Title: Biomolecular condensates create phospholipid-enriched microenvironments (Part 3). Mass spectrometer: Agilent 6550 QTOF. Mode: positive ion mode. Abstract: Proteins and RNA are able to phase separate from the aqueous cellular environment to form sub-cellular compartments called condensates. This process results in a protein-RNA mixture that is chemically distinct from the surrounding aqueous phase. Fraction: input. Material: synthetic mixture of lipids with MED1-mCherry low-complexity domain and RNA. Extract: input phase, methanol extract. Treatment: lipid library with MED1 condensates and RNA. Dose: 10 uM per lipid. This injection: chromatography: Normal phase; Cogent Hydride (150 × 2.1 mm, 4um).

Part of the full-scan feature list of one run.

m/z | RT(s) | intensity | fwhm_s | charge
359.008 | 541 | 6.4e4 | 11 | 1
220.093 | 541 | 5.4e4 | 23 | -
132.066 | 542 | 8.3e4 | 60 | -
231.061 | 542 | 8.3e4 | 10 | 1
310.114 | 542 | 7.9e4 | 14 | 1
289.115 | 542 | 7.5e4 | 11 | 1
187.071 | 543 | 8.9e4 | 12 | 1
118.050 | 543 | 3.7e4 | 31 | -
321.130 | 548 | 3.6e5 | 74 | 1
349.019 | 549 | 7.2e5 | 14 | 1
697.028 | 549 | 6.7e4 | 12 | 1
353.012 | 549 | 3.9e4 | 15 | -
220.145 | 549 | 3.8e4 | 16 | -
238.153 | 550 | 4.4e4 | 16 | -
547.520 | 553 | 6.5e4 | 14 | 1
210.135 | 555 | 1.9e5 | 12 | 1
138.092 | 555 | 6.6e4 | 100 | 1
318.301 | 555 | 3.6e4 | 12 | 1
531.489 | 556 | 5.5e4 | 13 | 1
351.228 | 557 | 4.3e5 | 71 | 1
335.233 | 557 | 7.1e4 | 69 | 1
383.255 | 557 | 5.6e4 | 52 | -
545.505 | 557 | 5.2e4 | 13 | 1
159.076 | 557 | 4.6e4 | 12 | -
173.092 | 557 | 3.8e4 | 15 | -
59.060 | 558 | 4.8e5 | 64 | 1
519.489 | 558 | 1.3e5 | 11 | 1
461.359 | 558 | 4.3e4 | 102 | 1
368.255 | 559 | 4.0e5 | 92 | 1
473.265 | 559 | 5.7e4 | 129 | -
517.473 | 560 | 8.9e4 | 11 | 1
367.094 | 560 | 8.6e4 | 12 | 1
291.130 | 561 | 9.6e4 | 11 | 1
503.457 | 561 | 5.7e4 | 12 | 1
290.270 | 562 | 1.3e5 | 11 | 1
510.321 | 565 | 1.1e6 | 12 | 1
568.373 | 565 | 4.8e4 | 9 | -
329.096 | 566 | 1.7e6 | 17 | 1
588.297 | 566 | 5.2e4 | 13 | -
655.124 | 567 | 3.3e4 | 11 | -
307.116 | 568 | 1.7e7 | 18 | 1
365.168 | 568 | 8.3e5 | 18 | 1
385.091 | 568 | 1.0e5 | 14 | 1
174.076 | 568 | 9.3e4 | 16 | -
203.103 | 569 | 7.3e4 | 15 | -
261.109 | 569 | 5.7e4 | 16 | -
201.087 | 570 | 3.9e4 | 15 | -
130.050 | 573 | 5.0e4 | 15 | -
263.088 | 574 | 1.2e6 | 13 | 1
326.379 | 575 | 3.6e5 | 11 | 1
285.070 | 575 | 5.9e4 | 13 | -
249.108 | 577 | 1.8e5 | 15 | 1
390.358 | 577 | 1.1e5 | 11 | 1
370.368 | 577 | 4.1e4 | 12 | 1
205.082 | 578 | 9.8e4 | 19 | -
360.363 | 579 | 2.0e5 | 12 | 1
293.099 | 581 | 2.2e6 | 9 | 1
315.081 | 581 | 3.8e5 | 8 | 1
351.153 | 581 | 6.7e4 | 8 | 1
367.094 | 582 | 1.3e5 | 14 | 1
342.337 | 582 | 5.3e4 | 9 | 1
312.326 | 582 | 3.2e4 | 14 | -
127.050 | 583 | 5.5e4 | 9 | -
203.067 | 584 | 4.1e4 | 9 | -
332.332 | 585 | 7.5e5 | 12 | 1
423.431 | 586 | 5.6e4 | 11 | 1
314.097 | 587 | 7.2e5 | 19 | -
314.305 | 588 | 3.6e4 | 7 | -
350.167 | 589 | 2.8e5 | 13 | -
292.115 | 590 | 1.1e7 | 12 | -
293.115 | 590 | 1.4e6 | 8 | 1
159.076 | 590 | 4.0e4 | 14 | -
217.083 | 592 | 1.2e6 | 11 | 1
275.135 | 592 | 7.1e4 | 11 | -
189.087 | 593 | 1.1e5 | 13 | -
395.400 | 594 | 1.0e5 | 12 | 1
295.202 | 595 | 5.3e5 | 20 | 1
304.300 | 595 | 2.5e5 | 10 | 1
636.143 | 595 | 7.8e4 | 8 | -
244.206 | 595 | 4.5e4 | 18 | 1
430.389 | 595 | 4.4e4 | 11 | 1
637.133 | 595 | 3.3e4 | 12 | -
266.212 | 596 | 9.6e4 | 33 | 1
345.037 | 596 | 8.0e4 | 9 | -
368.425 | 598 | 4.5e4 | 12 | 1
309.094 | 600 | 1.9e5 | 12 | 1
316.321 | 600 | 1.4e5 | 10 | 1
367.147 | 600 | 8.6e4 | 13 | 1
346.021 | 600 | 6.1e4 | 12 | 1
219.175 | 601 | 1.6e5 | 11 | 1
402.358 | 601 | 3.7e4 | 11 | 1
291.012 | 601 | 3.2e4 | 12 | -
186.222 | 602 | 6.9e4 | 10 | 1
413.284 | 602 | 3.9e4 | 89 | 1
400.377 | 602 | 3.4e4 | 11 | 1
367.094 | 603 | 1.3e5 | 18 | 1
346.311 | 604 | 3.6e4 | 13 | 1
412.282 | 605 | 1.6e5 | 88 | -
230.248 | 605 | 4.8e4 | 11 | 1
288.290 | 607 | 4.4e5 | 10 | 1
